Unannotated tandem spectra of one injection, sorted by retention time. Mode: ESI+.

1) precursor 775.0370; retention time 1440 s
mz,intensity
85.985,7
184.067,14
239.023,8
316.142,9
355.677,16
383.369,18
383.802,31
424.761,16
425.675,21
425.995,22
440.971,20
466.992,10
467.836,59
471.663,9
482.807,32
483.907,9
494.839,12
498.817,10
508.995,17
509.854,100
512.665,8
512.988,8
513.716,33
514.219,25
515.224,7
524.929,15
525.760,10
526.086,14
541.941,49
550.861,9
563.760,11
578.028,38
591.104,25
604.947,45
714.991,55
715.459,9

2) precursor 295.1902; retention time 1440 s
mz,intensity
56.975,12
72.949,23
91.015,24
95.125,4
109.117,3
123.092,3
221.049,5
225.082,100
227.038,18
277.160,5
295.194,8

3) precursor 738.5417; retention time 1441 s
mz,intensity
86.064,7
146.958,4
184.025,100
185.100,3
533.488,7
555.514,10
597.464,6
679.494,23

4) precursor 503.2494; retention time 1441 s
mz,intensity
71.011,4
88.044,4
91.025,4
95.009,3
119.089,4
121.010,6
123.150,5
129.021,4
141.961,4
149.016,12
164.964,4
167.132,15
221.236,4
255.004,18
268.884,12
270.982,15
281.070,12
299.035,42
308.158,4
337.096,90
339.022,27
341.008,3
344.901,6
352.996,11
359.077,8
391.206,7
403.312,5
409.316,4
414.930,7
419.220,100
420.719,11
421.155,46
437.170,7
444.277,5
447.363,15
447.715,4

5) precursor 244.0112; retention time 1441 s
mz,intensity
54.940,81
56.907,3
57.896,3
69.063,3
72.977,29
83.013,100
102.981,4
111.971,4
129.936,7
132.147,4
142.018,4
159.927,19
161.960,4
170.069,3
177.964,3
187.971,3
216.014,13
226.104,5
234.094,4

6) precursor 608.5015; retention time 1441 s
mz,intensity
85.959,5
104.042,100
184.069,19
439.178,5
440.012,3
440.375,8
495.306,6
496.296,24
552.426,11
573.546,5
590.529,4

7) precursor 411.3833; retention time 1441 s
mz,intensity
56.996,29
67.073,100
69.075,28
71.007,17
74.011,13
81.011,27
83.033,96
84.982,70
94.975,43
97.114,53
99.114,8
109.093,28
113.104,84
123.131,11
131.038,26
137.041,9
149.190,11
163.102,10
175.009,22
186.918,7
187.220,15
189.011,9
201.076,16
215.035,10
217.129,7
229.254,10
230.781,11
253.273,7
275.248,8
326.997,34
327.386,11
355.720,11
356.108,7
369.227,19
383.254,10
393.405,15

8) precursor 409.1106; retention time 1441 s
mz,intensity
56.986,5
69.102,8
80.917,8
83.101,7
95.059,4
101.123,5
109.022,4
111.049,9
123.104,4
161.166,3
192.921,3
199.066,3
229.011,100
230.822,6
271.032,73
391.429,6

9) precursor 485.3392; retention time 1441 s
mz,intensity
56.892,9
68.992,4
71.031,5
81.097,5
84.975,4
89.075,4
95.055,5
123.047,9
147.060,6
151.002,5
176.995,4
184.222,13
202.135,12
217.073,4
254.932,59
256.891,9
268.943,40
270.988,28
273.004,5
284.238,7
284.815,10
335.384,8
337.014,100
339.096,28
353.206,17
355.258,7
359.304,4
373.053,10
385.229,9
419.035,39
419.357,26
421.108,44
429.200,42
429.683,6
432.293,5
467.405,8

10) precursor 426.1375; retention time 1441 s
mz,intensity
57.036,5
71.056,7
84.076,3
85.007,8
95.032,4
101.044,19
111.015,4
114.003,6
123.062,4
183.183,4
184.164,8
202.152,8
216.969,3
218.857,5
227.983,5
228.965,100
230.958,4
268.145,3
271.083,73
289.034,4
348.962,16
349.331,4
355.897,25
370.176,4
383.979,8
390.177,4
391.310,7
408.359,3
409.292,9

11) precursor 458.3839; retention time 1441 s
mz,intensity
69.073,5
70.975,12
74.076,4
83.060,4
88.985,5
109.050,19
111.016,11
120.141,3
121.089,7
127.148,100
129.146,6
133.041,11
135.027,8
138.982,6
143.006,6
153.005,10
164.996,4
172.990,3
181.046,39
185.190,17
194.060,3
199.020,22
203.114,36
209.121,4
216.059,3
258.015,4
268.990,3
281.053,3
308.356,45
315.268,8
345.214,6
346.256,6
387.140,5
402.175,30
416.152,4
441.140,4

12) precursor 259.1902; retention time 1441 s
mz,intensity
54.931,56
57.020,61
66.969,23
68.974,20
71.039,35
81.025,31
83.089,42
93.036,52
94.961,49
99.108,48
100.928,48
105.048,25
109.022,36
111.131,100
119.036,41
120.946,32
122.983,93
129.063,47
131.021,30
135.147,54
143.057,18
147.011,46
149.178,32
156.152,26
159.108,28
161.161,33
171.022,31
173.116,27
175.013,53
185.055,27
189.026,71
199.102,58
212.957,21
217.148,57
231.165,35
241.053,47

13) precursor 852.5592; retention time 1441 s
mz,intensity
81.010,4
86.035,16
104.142,3
147.018,6
184.073,100
202.865,5
282.931,43
299.069,4
570.557,16
575.553,35
584.688,6
669.608,40
670.113,5
793.342,5
793.668,5

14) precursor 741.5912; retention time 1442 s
mz,intensity
184.127,100
185.107,10
569.627,7
600.582,36

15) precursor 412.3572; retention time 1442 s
mz,intensity
56.943,78
59.004,4
69.044,4
71.020,7
83.097,6
84.115,3
85.063,10
87.089,3
95.058,6
113.029,5
114.040,3
171.032,10
227.184,100
283.178,69
312.147,3
328.209,4
339.208,8
356.840,7

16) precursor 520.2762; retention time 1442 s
mz,intensity
86.063,4
102.073,6
104.128,60
184.027,100
264.172,4
337.151,5
419.134,8
421.146,4
502.383,17
503.279,17

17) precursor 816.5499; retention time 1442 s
mz,intensity
86.105,15
146.929,17
184.115,74
185.045,8
327.226,4
612.564,9
633.529,11
634.509,100
758.527,35

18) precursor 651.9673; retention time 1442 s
mz,intensity
67.035,11
79.009,5
81.074,9
91.025,6
93.029,7
95.012,12
105.035,5
117.037,8
157.102,6
356.023,17
383.676,17
384.057,16
397.698,6
398.375,9
398.721,10
399.127,8
399.654,6
425.441,7
425.793,20
429.895,9
439.684,5
440.922,15
454.939,7
467.753,55
482.918,15
499.845,5
509.925,65
513.941,6
523.822,7
524.762,21
525.092,13
549.443,6
551.997,100
556.730,10
583.913,31
634.192,8

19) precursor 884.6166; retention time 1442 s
mz,intensity
82.939,3
86.062,12
146.941,4
184.097,100
185.120,11
185.961,4
262.309,4
299.220,3
316.787,3
340.298,10
502.379,8
526.364,10
526.665,4
527.366,3
626.238,4
626.588,4
645.527,16
724.654,3
769.652,4
828.614,9
840.665,6

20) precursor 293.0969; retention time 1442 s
mz,intensity
56.988,18
58.966,12
68.943,7
71.084,9
81.078,8
83.081,4
85.106,4
95.092,13
97.002,5
99.024,4
102.120,5
105.111,4
111.057,5
123.041,100
125.042,4
135.075,8
137.020,8
139.002,5
145.139,4
149.063,43
151.064,6
163.046,4
165.043,4
172.993,5
176.969,5
180.871,4
181.219,6
191.168,5
197.006,15
202.018,5
209.010,7
218.980,6
233.291,4
237.053,17
251.228,6
275.314,8

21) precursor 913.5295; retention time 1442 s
mz,intensity
81.053,6
82.938,3
86.086,7
93.005,4
95.128,4
97.080,6
109.086,3
131.079,3
131.930,4
144.123,4
145.951,3
146.990,18
184.123,10
204.973,3
264.158,4
294.114,4
311.183,6
312.797,4
341.150,7
342.227,12
368.172,3
425.770,3
525.156,5
542.137,4
623.561,7
645.525,100
646.047,8
651.572,9
652.606,14
653.503,47
769.496,52
769.894,6
770.672,4
828.284,4
828.650,52
829.078,4

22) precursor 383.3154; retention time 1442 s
mz,intensity
54.928,12
56.986,100
66.989,55
68.948,28
71.105,67
83.058,23
85.042,62
93.122,10
95.053,65
97.078,40
106.993,14
111.057,24
113.028,11
119.153,15
121.005,20
123.117,29
127.047,10
133.108,11
137.174,21
146.928,8
151.053,13
163.074,15
173.062,21
187.083,10
197.031,28
212.912,20
239.010,8
247.299,8
249.174,11
267.172,23
285.145,12
309.129,8
323.182,12
327.070,87
355.806,26
365.177,20

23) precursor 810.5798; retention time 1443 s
mz,intensity
86.094,5
184.044,100
185.061,28
186.046,14
810.587,6

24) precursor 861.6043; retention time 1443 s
mz,intensity
184.054,100
185.026,19
185.963,4
222.145,7
578.367,5
579.360,7
601.617,16

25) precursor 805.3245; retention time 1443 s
mz,intensity
81.056,4
86.100,11
95.131,4
146.946,23
184.041,23
266.272,4
284.323,9
600.584,14
621.552,13
622.548,100
746.551,41

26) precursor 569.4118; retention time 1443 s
mz,intensity
66.932,7
69.039,10
71.057,10
81.089,12
83.054,8
85.113,10
95.096,17
97.055,7
111.149,11
121.093,10
135.108,7
184.063,7
225.206,11
271.256,12
368.324,7
369.395,16
401.225,10
405.118,3
457.270,100
487.123,3
513.420,87

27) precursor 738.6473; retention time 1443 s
mz,intensity
86.050,4
146.990,15
183.982,100
184.998,15
368.257,6
467.272,5
556.489,4
593.514,6
598.507,6
615.522,42
680.487,3
721.532,3

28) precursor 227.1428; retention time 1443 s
mz,intensity
54.908,100
57.024,13
69.021,3
73.034,19
83.064,50
209.090,4

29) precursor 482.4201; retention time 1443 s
mz,intensity
56.973,27
71.076,20
81.113,37
82.051,14
83.084,33
84.929,14
95.053,31
97.110,22
104.117,45
109.044,21
111.062,38
121.090,13
123.092,85
124.119,26
128.951,17
133.044,21
135.155,17
137.077,16
184.007,26
195.158,13
202.237,13
267.219,29
268.251,100
284.103,14
284.757,45
286.355,18
342.201,28
343.402,19
355.681,25
371.434,21
371.910,33
399.696,31
423.289,14
427.282,24
450.186,16
465.277,15

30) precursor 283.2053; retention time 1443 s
mz,intensity
54.929,12
88.018,38
142.025,100

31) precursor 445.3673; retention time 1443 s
mz,intensity
69.085,4
71.082,9
73.026,8
81.072,5
91.070,26
92.037,6
99.053,100
111.048,5
119.117,9
123.129,5
139.026,9
140.061,6
149.034,10
149.942,5
165.060,4
166.063,5
166.980,11
168.068,5
185.133,7
186.107,8
203.060,28
204.068,33
205.123,16
225.041,5
226.019,4
241.065,4
269.235,5
325.847,5
342.045,7
357.126,5
359.095,26
359.955,46
360.385,7
390.169,5
428.461,15
430.049,4

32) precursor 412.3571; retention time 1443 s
mz,intensity
56.970,93
57.970,15
66.915,8
68.936,15
70.951,16
81.085,11
94.997,12
101.012,15
109.113,8
110.967,22
115.033,23
129.011,31
133.023,8
135.067,7
147.095,9
162.932,11
170.819,8
171.179,19
189.047,24
197.135,6
201.963,7
203.146,7
227.140,54
228.232,100
282.847,13
283.230,26
283.984,35
284.336,36
301.055,72
326.238,8
339.143,10
357.139,7
377.261,13
395.363,16
395.729,7
404.747,6

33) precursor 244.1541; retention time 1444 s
mz,intensity
54.958,87
56.947,3
72.908,23
83.099,100
84.896,4
97.130,3
102.957,3
111.965,8
132.070,4
157.983,7
159.978,26
162.031,4
170.098,5
188.018,3
215.819,10
216.140,4
226.104,6

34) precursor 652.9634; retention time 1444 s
mz,intensity
109.130,4
124.839,5
357.002,8
359.015,6
384.381,6
384.818,7
385.727,25
400.701,10
401.171,8
426.954,12
427.510,7
427.985,17
442.765,16
443.468,10
468.954,14
469.744,33
470.120,14
483.973,5
484.701,5
486.302,7
510.094,5
511.817,51
512.194,17
525.093,12
526.893,48
529.721,7
542.103,6
542.707,4
553.981,100
554.411,5
558.960,7
581.324,47
586.057,23
589.859,6
619.043,5
637.313,38

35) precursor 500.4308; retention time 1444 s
mz,intensity
58.905,32
86.107,23
88.010,11
104.124,7
106.008,27
109.074,13
110.952,7
117.056,17
123.055,15
125.133,18
149.098,14
154.995,18
165.026,8
174.931,10
180.932,7
185.095,37
202.075,10
203.128,54
285.027,11
293.146,10
310.243,13
346.369,78
361.287,9
369.284,7
378.059,7
383.027,8
388.250,18
398.211,8
409.927,12
441.220,13
444.190,100
444.518,38
444.850,12
465.441,9
482.325,23
483.246,10

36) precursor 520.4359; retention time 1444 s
mz,intensity
86.073,6
102.062,5
104.085,58
158.988,4
184.044,100
264.280,13
337.260,5
419.200,3
502.389,17
503.195,8

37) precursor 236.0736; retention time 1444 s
mz,intensity
55.902,14
56.977,47
58.018,14
58.996,6
76.959,9
81.108,4
95.019,49
103.934,13
104.962,9
115.116,3
124.048,3
132.992,10
135.040,7
141.023,55
143.171,4
159.102,3
171.186,3
179.133,11
179.966,19
194.085,4
218.092,8
219.036,100

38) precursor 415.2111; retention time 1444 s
mz,intensity
70.999,4
91.026,4
119.104,100
120.042,54
150.012,12
151.077,46
152.056,7
177.147,7
191.090,17

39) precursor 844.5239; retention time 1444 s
mz,intensity
162.864,34
184.043,100
185.034,21
186.075,8
196.063,6
252.301,8
264.196,79
282.263,10
397.831,3
428.526,5
502.485,9
504.545,6
520.523,6
623.433,3
661.430,44
662.158,3
682.747,5
784.957,3
785.451,85
785.864,4
786.462,4
826.522,4

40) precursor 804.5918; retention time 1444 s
mz,intensity
86.047,14
146.966,24
184.041,24
313.329,3
599.593,15
621.545,100
745.547,36
804.603,21

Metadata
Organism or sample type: Homo sapiens
Mass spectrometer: Orbitrap Eclipse
Material: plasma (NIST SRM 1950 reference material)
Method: MS/MS in quadrupole linear ion trap
Data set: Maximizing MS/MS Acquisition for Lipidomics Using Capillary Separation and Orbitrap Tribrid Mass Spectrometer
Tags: lipidomics, nanoLC, tribrid instrument
Accession: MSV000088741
